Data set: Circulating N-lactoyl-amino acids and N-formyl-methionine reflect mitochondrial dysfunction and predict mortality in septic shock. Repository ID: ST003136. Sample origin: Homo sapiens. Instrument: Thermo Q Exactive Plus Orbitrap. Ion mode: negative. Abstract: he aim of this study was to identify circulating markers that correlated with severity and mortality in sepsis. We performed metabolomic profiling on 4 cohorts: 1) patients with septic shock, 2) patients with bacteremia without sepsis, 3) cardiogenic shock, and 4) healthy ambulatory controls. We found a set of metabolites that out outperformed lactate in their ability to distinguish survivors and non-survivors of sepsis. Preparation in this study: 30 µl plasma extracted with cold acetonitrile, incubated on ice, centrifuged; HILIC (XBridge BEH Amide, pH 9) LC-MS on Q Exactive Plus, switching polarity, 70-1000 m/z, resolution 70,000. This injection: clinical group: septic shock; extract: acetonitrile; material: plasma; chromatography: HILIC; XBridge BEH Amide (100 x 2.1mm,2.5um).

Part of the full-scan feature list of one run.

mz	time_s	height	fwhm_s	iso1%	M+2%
182.028	155	6.4e5	11	-	-
510.253	155	5.5e5	12	41	-
72.157	155	5.3e5	11	-	-
267.075	155	3.4e5	9	-	-
341.081	155	2.9e5	8	-	-
317.640	155	2.5e5	12	-	-
367.104	155	2.5e5	14	-	-
247.544	155	2.4e5	12	-	-
344.157	155	2.2e5	12	-	-
316.632	155	2.2e5	11	-	-
96.960	155	2.1e5	12	-	-
327.154	155	2.0e5	9	-	-
363.165	155	1.9e5	6	-	-
253.615	155	1.9e5	11	-	-
443.169	155	1.9e5	13	-	-
336.160	155	1.8e5	12	-	-
341.124	155	1.7e5	12	-	-
128.573	155	1.5e5	14	-	-
513.901	155	1.4e5	18	-	-
72.282	155	1.3e5	9	-	-
445.227	155	1.3e5	15	-	-
185.013	155	1.3e5	15	-	-
296.110	155	1.2e5	9	-	-
117.929	155	1.2e5	16	-	-
405.119	155	1.1e5	32	-	-
250.109	155	1.1e5	16	-	-
175.051	155	8.7e4	12	-	-
173.082	155	7.2e4	8	-	-
111.009	155	6.9e4	8	-	-
161.082	156	7.7e5	15	-	-
208.062	156	6.6e5	14	-	-
103.004	156	6.6e5	21	-	-
263.078	156	6.1e5	12	37	-
245.223	156	6.0e5	12	-	-
327.097	156	6.0e5	14	-	-
331.176	156	5.5e5	15	-	-
257.033	156	4.8e5	8	-	-
367.140	156	3.8e5	26	-	-
533.186	156	3.1e5	7	-	-
218.031	156	3.0e5	16	-	-
79.957	156	3.0e5	9	-	-
225.077	156	2.8e5	16	-	-
344.633	156	2.3e5	11	-	-
317.124	156	2.3e5	14	-	-
289.286	156	2.2e5	8	-	-
482.193	156	2.1e5	7	-	-
283.191	156	2.0e5	13	-	-
519.732	156	1.9e5	11	-	-
514.678	156	1.9e5	9	-	-
223.098	156	1.8e5	12	-	-
259.030	156	1.8e5	8	-	-
280.622	156	1.6e5	12	-	-
461.112	156	1.6e5	16	-	-
200.986	156	1.6e5	8	-	-
528.300	156	1.3e5	9	-	-
762.256	156	1.2e5	8	-	-
467.211	156	1.2e5	8	-	-
426.675	156	1.1e5	9	-	-
343.070	156	1.1e5	12	-	-
273.171	156	1.0e5	21	-	-
713.360	156	9.5e4	8	-	-
79.956	156	8.5e4	13	-	-
185.046	156	7.7e4	8	-	-
305.161	157	5.4e5	18	-	-
636.300	157	4.1e5	14	-	-
247.031	157	3.8e5	21	-	-
286.604	157	3.7e5	12	52	-
488.706	157	3.3e5	9	-	-
189.113	157	3.0e5	14	-	-
377.197	157	2.9e5	26	-	-
245.050	157	1.9e5	18	-	-
157.051	157	1.7e5	26	-	-
462.146	157	1.6e5	15	-	-
448.209	157	1.5e5	14	-	-
452.183	157	1.5e5	8	-	-
521.204	157	1.3e5	10	-	-
179.035	157	1.1e5	12	-	-
476.689	157	1.0e5	9	-	-
194.028	157	1.0e5	9	-	-
263.151	157	8.8e4	9	-	-
589.338	157	7.9e4	21	-	-
508.239	157	7.5e4	9	-	-
281.070	159	1.2e6	10	-	-
473.701	159	9.3e5	13	48	-
534.720	159	7.4e5	9	86	-
232.028	159	6.2e5	13	-	-
201.103	159	5.3e5	26	-	-
487.699	159	3.3e5	11	43	-
232.976	159	3.0e5	10	-	-
112.004	159	3.0e5	10	-	-
301.075	159	3.0e5	13	-	-
469.172	159	2.6e5	13	-	-
173.045	159	1.9e5	18	-	-
142.066	159	1.7e5	24	-	-
489.152	159	1.7e5	26	-	-
137.036	159	1.6e5	12	-	-
518.286	159	1.4e5	12	-	-
271.166	159	1.3e5	20	-	-
343.995	159	1.3e5	18	-	-
636.326	159	1.2e5	7	93	-
440.169	159	9.1e4	7	-	-
169.087	159	8.9e4	8	-	-
171.103	159	7.0e4	23	-	-
180.034	160	8.2e5	20	-	-
116.050	160	6.9e5	26	-	-
694.407	160	6.1e5	24	51	17
230.049	160	4.0e5	14	-	-
283.067	160	3.6e5	12	-	-
312.823	160	2.3e5	119	-	-
166.051	160	2.0e5	13	-	-
572.326	160	1.8e5	13	-	-
446.291	160	1.6e5	15	-	-
178.073	160	1.4e5	10	-	-
621.231	160	1.3e5	15	-	-
734.225	160	1.3e5	16	-	-
212.002	160	1.1e5	9	-	-
194.068	160	1.1e5	9	-	-
199.007	160	9.6e4	8	-	-
230.013	161	9.2e5	16	-	-
333.109	161	4.8e5	20	-	-
371.161	161	4.1e5	19	-	-
507.224	161	2.1e5	14	-	-
385.151	161	1.8e5	25	-	-
211.048	161	1.2e5	19	-	-
288.055	161	1.2e5	15	-	-
92.023	161	1.1e5	8	-	-
297.024	161	9.5e4	7	-	-
136.892	161	9.2e4	9	-	-
716.389	161	9.1e4	24	-	-
577.277	161	8.4e4	13	-	-
384.175	161	7.5e4	14	-	-
213.017	161	5.8e4	6	-	-
219.124	162	4.5e5	27	-	-
86.982	162	3.6e5	9	-	-
323.019	162	1.9e5	19	-	-
199.088	162	1.4e5	23	-	-
282.073	162	1.3e5	12	-	-
423.141	162	1.2e5	15	-	-
165.019	162	1.1e5	22	-	-
336.119	162	1.0e5	20	-	-
799.340	162	1.0e5	12	-	-
187.007	162	1.0e5	23	-	-
96.970	162	1.0e5	9	-	-
123.009	162	1.0e5	15	-	-
378.200	162	1.0e5	19	-	-
193.123	162	9.8e4	47	-	-
615.256	163	9.3e5	24	31	-
244.967	163	6.7e5	12	13	-
166.027	163	6.3e5	20	-	-
209.068	163	2.3e5	21	-	-
267.091	163	1.6e5	7	-	-
275.023	163	1.3e5	12	-	-
212.040	163	1.2e5	6	-	-
177.040	163	1.2e5	22	-	-
818.469	163	9.7e4	17	-	-
185.068	163	9.5e4	13	-	-
153.019	163	8.8e4	29	-	-
645.208	163	8.3e4	9	-	-
371.065	163	7.2e4	17	-	-
89.991	163	6.9e4	21	-	-
105.019	163	6.8e4	16	-	-
217.035	163	6.5e4	21	-	-
87.045	164	6.4e5	9	-	-
308.089	164	4.6e5	15	-	-
117.051	164	3.8e5	8	-	-
99.045	164	2.8e5	12	-	-
529.149	164	1.8e5	27	-	-
117.050	164	1.4e5	13	-	-
637.238	164	1.2e5	22	-	-
116.035	164	9.8e4	29	-	-
739.318	164	9.6e4	10	-	-
332.180	164	8.3e4	15	-	-
243.104	164	8.2e4	8	-	-
511.302	164	7.3e4	10	-	-
269.151	166	1.1e6	25	16	-
345.018	166	9.1e5	26	-	-
258.992	166	2.1e5	14	-	-
430.137	166	1.1e5	19	-	-
519.256	166	9.6e4	23	-	-
769.328	166	7.9e4	6	-	-
227.202	166	6.9e4	9	-	-
816.577	166	6.4e4	8	-	-
125.036	166	6.2e4	10	-	-
106.041	166	5.8e4	12	-	-
184.036	167	3.5e5	28	-	-
407.146	167	2.6e5	12	-	-
363.076	167	1.8e5	14	-	-
358.101	167	1.4e5	17	-	-
257.078	167	1.0e5	12	-	-
525.215	167	9.4e4	10	-	-
118.041	167	9.0e4	34	-	-
503.178	167	7.9e4	8	-	-
113.061	167	5.9e4	15	-	-
85.005	168	9.8e5	12	-	-
140.047	168	5.6e5	27	-	-
122.037	168	5.2e5	22	-	-
197.022	168	2.3e5	10	-	-
308.071	168	1.2e5	19	-	-
229.003	168	1.0e5	21	-	-
204.051	168	1.0e5	11	-	-
199.019	168	9.9e4	9	-	-
530.153	168	9.3e4	16	-	-
205.035	168	8.0e4	8	-	-
325.050	168	7.6e4	8	-	-
129.019	169	9.5e5	5	-	-
99.009	169	4.2e5	12	-	-
514.179	169	3.6e5	26	-	-
249.061	169	3.5e5	8	-	-
99.045	169	3.2e5	15	-	-
346.020	169	1.6e5	23	-	-
227.087	169	1.6e5	15	-	-
145.025	169	1.6e5	21	-	-
152.083	169	1.5e5	9	-	-
114.056	169	6.9e4	13	-	-
134.061	170	7.4e5	5	-	-
143.108	170	6.8e5	23	13	-
355.091	170	5.3e5	21	22	-
363.156	170	1.8e5	20	35	-
279.108	170	1.5e5	9	-	-
125.024	170	1.5e5	17	-	-
117.059	171	3.4e5	22	-	-
197.007	171	3.3e5	19	-	-
782.367	171	3.1e5	28	46	-
200.017	171	1.5e5	20	-	-
227.054	171	1.2e5	14	-	-
252.071	171	7.7e4	7	-	-
340.054	171	6.6e4	7	-	-
71.050	173	2.6e5	22	-	-
84.009	173	2.2e5	32	-	-
245.114	173	2.1e5	9	-	-
159.077	173	1.6e5	11	-	-
117.062	173	1.2e5	20	-	-
287.960	173	1.2e5	18	-	-
200.129	173	1.1e5	22	-	-
122.976	173	1.0e5	19	-	-
172.040	173	1.0e5	21	-	-
199.059	173	8.7e4	18	-	-
515.181	173	8.6e4	17	-	-
90.010	173	7.6e4	13	-	-
235.119	173	6.2e4	9	-	-
513.175	174	1.3e6	27	-	-
434.136	174	5.8e5	13	22	-
244.965	174	4.8e5	8	-	-
117.060	174	4.3e5	22	-	-
117.013	174	3.0e5	11	-	-
169.012	174	2.5e5	26	-	-
300.040	174	2.3e5	25	-	-
245.224	174	2.0e5	13	-	-
187.950	174	8.3e4	7	-	-
97.030	174	8.1e4	44	-	-
331.059	174	6.8e4	12	-	-
172.022	174	6.6e4	22	-	-
230.078	174	6.4e4	25	-	-
489.178	174	6.4e4	16	-	-
189.032	174	6.1e4	9	-	-
170.997	175	8.0e5	27	8	-
155.046	175	7.5e5	12	-	-
133.051	175	7.0e5	15	-	-
558.198	175	2.4e5	16	39	-
72.009	175	1.7e5	53	-	-
418.108	175	1.6e5	12	-	-
781.258	175	1.0e5	18	-	-
638.353	175	9.5e4	14	-	-
140.035	175	6.5e4	19	-	-
160.044	175	6.3e4	26	-	-
94.981	176	9.6e5	15	-	-
245.218	176	3.5e5	13	-	-
178.043	176	2.7e5	11	-	-
87.007	176	2.3e5	7	-	-
330.109	176	1.4e5	15	-	-
168.038	176	1.2e5	25	-	-
178.040	176	1.1e5	11	-	-
757.272	176	8.8e4	18	-	-
405.265	176	7.8e4	14	-	-
234.080	176	7.3e4	27	-	-
336.661	176	7.1e4	13	-	-
515.254	176	6.8e4	8	-	-
84.029	176	5.8e4	15	-	-
99.009	177	5.4e5	12	-	-
341.081	177	1.9e5	13	-	-
217.089	177	1.8e5	9	-	-
456.118	177	1.5e5	15	29	-
479.302	177	1.5e5	14	-	-
446.133	177	1.4e5	15	-	-
277.976	177	1.1e5	18	-	-
234.150	177	1.0e5	11	-	-
514.126	177	9.3e4	11	-	-
309.101	177	9.0e4	11	-	-
262.039	177	8.0e4	8	-	-
135.056	177	7.7e4	33	-	-
191.108	177	7.0e4	22	-	-
637.349	178	2.3e5	15	-	-
413.136	178	1.7e5	21	-	-
288.049	178	1.1e5	18	-	-
621.323	178	8.6e4	12	-	-
173.046	178	7.5e4	6	-	-
526.175	178	6.0e4	17	-	-
133.051	180	8.4e5	6	-	-
542.170	180	1.9e5	18	34	-
284.089	180	1.7e5	13	-	-
171.139	180	9.8e4	28	-	-
665.233	180	9.8e4	20	-	-
527.190	180	9.6e4	8	-	-
149.082	180	8.7e4	11	-	-
111.009	180	8.4e4	31	-	-
193.024	180	8.1e4	17	-	-
370.135	180	6.6e4	13	-	-
73.041	180	5.8e4	11	-	-
167.035	181	1.0e6	25	-	-
161.046	181	7.3e5	39	11	-
147.066	181	6.6e5	15	12	-
427.151	181	5.5e5	8	21	-
91.040	181	1.0e5	8	-	-
281.083	181	8.6e4	5	-	-
131.071	182	1.3e6	24	-	-
449.133	182	1.8e5	9	45	-
216.034	182	1.1e5	11	-	-
173.007	182	9.0e4	13	-	-
117.015	182	8.8e4	6	-	-
86.983	182	7.5e4	7	-	-
83.025	183	9.7e5	26	-	-
97.041	183	3.6e5	54	-	-
149.047	183	1.1e5	11	-	-
447.126	183	8.6e4	8	-	-
173.101	183	6.3e4	17	-	-
589.178	183	6.0e4	13	-	-
137.024	184	6.5e5	21	10	-
134.047	184	4.1e5	12	-	-
159.103	184	1.9e5	19	-	-
93.035	184	1.7e5	17	-	-
390.069	184	9.3e4	7	-	-
586.193	184	8.8e4	19	-	-
341.110	184	8.5e4	11	-	-
106.041	184	7.7e4	11	-	-
153.067	184	6.2e4	7	-	-
271.933	184	6.1e4	16	-	-
172.958	184	6.0e4	6	-	-
360.109	185	2.2e5	18	21	-
135.012	185	2.0e5	11	-	-
200.033	185	1.8e5	7	-	-
357.109	185	1.3e5	24	-	-
260.054	185	1.2e5	11	-	-
385.091	185	1.1e5	8	-	-
263.054	185	1.0e5	8	-	-
382.091	185	9.8e4	5	-	-
374.041	185	9.4e4	7	-	-
203.033	185	8.5e4	5	-	-
297.084	185	8.4e4	11	-	-
379.091	185	6.9e4	5	-	-
91.030	187	2.1e5	46	-	-
127.001	187	1.2e5	15	-	-
186.056	187	1.1e5	11	-	-
370.083	187	9.9e4	10	-	-
479.154	187	8.1e4	5	-	-
407.280	188	7.3e5	21	28	-
236.010	188	2.5e5	5	-	-
137.061	188	7.2e4	8	-	-
416.077	189	6.2e5	7	16	-
239.009	189	3.8e5	6	-	-
303.052	189	1.7e5	8	-	-
570.165	189	1.6e5	17	-	-
135.067	189	1.5e5	8	-	-
241.006	189	1.2e5	6	-	-
432.105	190	4.2e5	7	-	-
282.048	190	2.1e5	31	-	-
195.087	190	1.5e5	11	-	-
361.050	190	1.4e5	6	-	-
303.083	190	9.4e4	9	-	-
202.072	190	6.9e4	7	-	-
407.129	190	6.4e4	6	-	-
425.120	191	6.4e5	7	19	-
135.031	191	2.8e5	11	-	-
405.132	191	2.1e5	15	-	-
489.163	191	1.5e5	9	-	-
363.109	191	1.5e5	14	-	-
422.121	191	1.4e5	9	-	-
222.061	191	8.8e4	8	-	-
205.123	191	6.7e4	28	-	-
173.007	191	6.6e4	8	-	-
243.077	193	1.1e6	10	15	-
85.030	193	6.6e5	18	-	-
128.018	193	3.7e5	10	-	-
391.174	193	3.5e5	8	-	-
159.030	193	2.5e5	28	-	-
189.032	193	2.1e5	7	-	-
294.993	193	1.6e5	14	-	-
224.012	193	1.6e5	6	-	-
367.140	193	1.4e5	13	-	-
393.171	193	1.2e5	7	-	-
315.164	193	1.1e5	8	-	-
233.045	193	1.0e5	6	-	-
137.892	193	1.0e5	19	-	-
92.026	193	9.8e4	34	-	-
457.106	193	9.8e4	9	-	-
339.050	193	8.5e4	7	-	-
140.035	193	8.4e4	9	-	-
306.058	193	8.0e4	11	-	-
136.892	194	8.0e5	19	-	-
111.020	194	6.7e5	13	-	-
94.030	194	5.1e5	10	-	-
